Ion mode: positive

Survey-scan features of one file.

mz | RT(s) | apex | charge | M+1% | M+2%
1536.287 | 197 | 1.7e2 | 1 | 75 | -
1041.161 | 197 | 1.6e2 | 1 | 88 | -
559.138 | 197 | 1.6e2 | - | - | -
1040.151 | 197 | 1.5e2 | - | - | -
827.331 | 197 | 9.6e1 | - | - | -
1540.282 | 197 | 8.5e1 | - | - | -
1456.317 | 197 | 8.3e1 | - | - | -
1533.272 | 197 | 7.4e1 | - | - | -
533.174 | 197 | 7.1e1 | - | - | -
573.165 | 197 | 6.3e1 | - | - | -
1033.169 | 197 | 5.6e1 | - | - | -
1029.172 | 197 | 5.2e1 | - | - | -
1169.055 | 197 | 4.8e1 | 1 | 98 | -
1115.121 | 197 | 4.8e1 | - | - | -
252.492 | 198 | 1.9e2 | - | - | -
543.226 | 198 | 1.9e2 | 1 | 30 | -
576.219 | 198 | 1.8e2 | 1 | 23 | -
501.201 | 198 | 1.6e2 | - | - | -
136.114 | 198 | 1.4e2 | - | - | -
1493.236 | 198 | 1.2e2 | 1 | 60 | 59
186.119 | 198 | 1.1e2 | - | - | -
396.153 | 198 | 1.0e2 | - | - | -
1480.352 | 198 | 8.1e1 | - | - | -
1411.290 | 198 | 7.5e1 | - | - | -
1037.165 | 198 | 7.5e1 | - | - | -
414.655 | 198 | 5.9e1 | - | - | -
1355.356 | 198 | 5.6e1 | - | - | -
1592.199 | 198 | 5.2e1 | 1 | 121 | -
560.131 | 198 | 5.0e1 | - | - | -
202.546 | 198 | 4.6e1 | - | - | -
1491.232 | 198 | 1.2e2 | - | - | -
942.196 | 198 | 9.7e1 | 1 | 50 | -
625.184 | 198 | 8.0e1 | 1 | 40 | -
756.103 | 198 | 7.4e1 | 1 | 40 | -
1413.277 | 198 | 7.1e1 | - | - | -
754.101 | 198 | 4.7e1 | - | - | -
1436.304 | 198 | 4.7e1 | - | - | -
676.142 | 199 | 1.0e2 | - | - | -
401.107 | 199 | 6.6e1 | - | - | -
170.101 | 199 | 6.4e1 | - | - | -
436.143 | 199 | 6.0e1 | - | - | -
678.132 | 199 | 5.7e1 | - | - | -
918.153 | 199 | 1.6e2 | 1 | 37 | 59
190.051 | 199 | 8.2e1 | - | - | -
373.986 | 199 | 7.7e1 | - | - | -
873.102 | 199 | 7.0e1 | - | - | -
367.098 | 199 | 6.4e1 | - | - | -
378.992 | 199 | 5.4e1 | - | - | -
189.048 | 199 | 4.8e1 | - | - | -
753.095 | 199 | 4.7e1 | - | - | -
875.098 | 199 | 4.6e1 | - | - | -
449.076 | 199 | 4.5e1 | - | - | -
502.994 | 200 | 9.6e1 | - | - | -
209.059 | 200 | 8.5e1 | - | - | -
368.103 | 200 | 7.2e1 | - | - | -
713.091 | 200 | 5.3e1 | - | - | -
472.086 | 200 | 9.1e1 | - | - | -
352.092 | 200 | 8.2e1 | - | - | -
549.049 | 200 | 6.8e1 | - | - | -
351.101 | 200 | 5.1e1 | - | - | -
508.990 | 201 | 1.0e2 | - | - | -
422.032 | 201 | 7.7e1 | - | - | -
714.098 | 201 | 7.5e1 | - | - | -
667.051 | 201 | 7.4e1 | - | - | -
589.048 | 201 | 6.1e1 | - | - | -
425.035 | 201 | 5.7e1 | - | - | -
850.133 | 201 | 1.6e2 | - | - | -
852.131 | 201 | 9.9e1 | - | - | -
546.026 | 201 | 7.5e1 | - | - | -
354.008 | 202 | 7.6e1 | - | - | -
357.014 | 202 | 6.9e1 | - | - | -
751.167 | 202 | 5.3e1 | - | - | -
193.086 | 202 | 4.0e1 | - | - | -
297.082 | 204 | 4.1e1 | - | - | -
125.967 | 204 | 4.7e1 | - | - | -
177.056 | 207 | 4.4e1 | - | - | -
158.963 | 207 | 1.4e2 | - | - | -
149.935 | 207 | 5.9e1 | - | - | -
133.976 | 208 | 5.5e1 | - | - | -
128.954 | 208 | 5.3e1 | - | - | -
145.957 | 208 | 1.1e2 | - | - | -
141.961 | 209 | 1.1e2 | - | - | -
457.115 | 209 | 8.7e1 | - | - | -
139.990 | 209 | 7.1e1 | - | - | -
125.966 | 209 | 5.6e1 | - | - | -
355.104 | 209 | 1.4e2 | - | - | -
290.000 | 209 | 6.1e1 | - | - | -
457.031 | 209 | 5.0e1 | - | - | -
667.089 | 210 | 1.5e2 | - | - | -
785.179 | 210 | 9.5e1 | 1 | 72 | -
297.087 | 210 | 4.2e1 | - | - | -
423.086 | 210 | 4.1e1 | - | - | -
546.058 | 210 | 1.3e2 | 1 | 25 | 57
815.142 | 210 | 9.8e1 | - | - | -
154.969 | 210 | 8.0e1 | - | - | -
811.147 | 210 | 7.4e1 | - | - | -
137.966 | 211 | 6.6e1 | - | - | -
182.966 | 211 | 6.0e1 | - | - | -
186.953 | 211 | 5.3e1 | - | - | -
207.066 | 211 | 7.6e1 | - | - | -
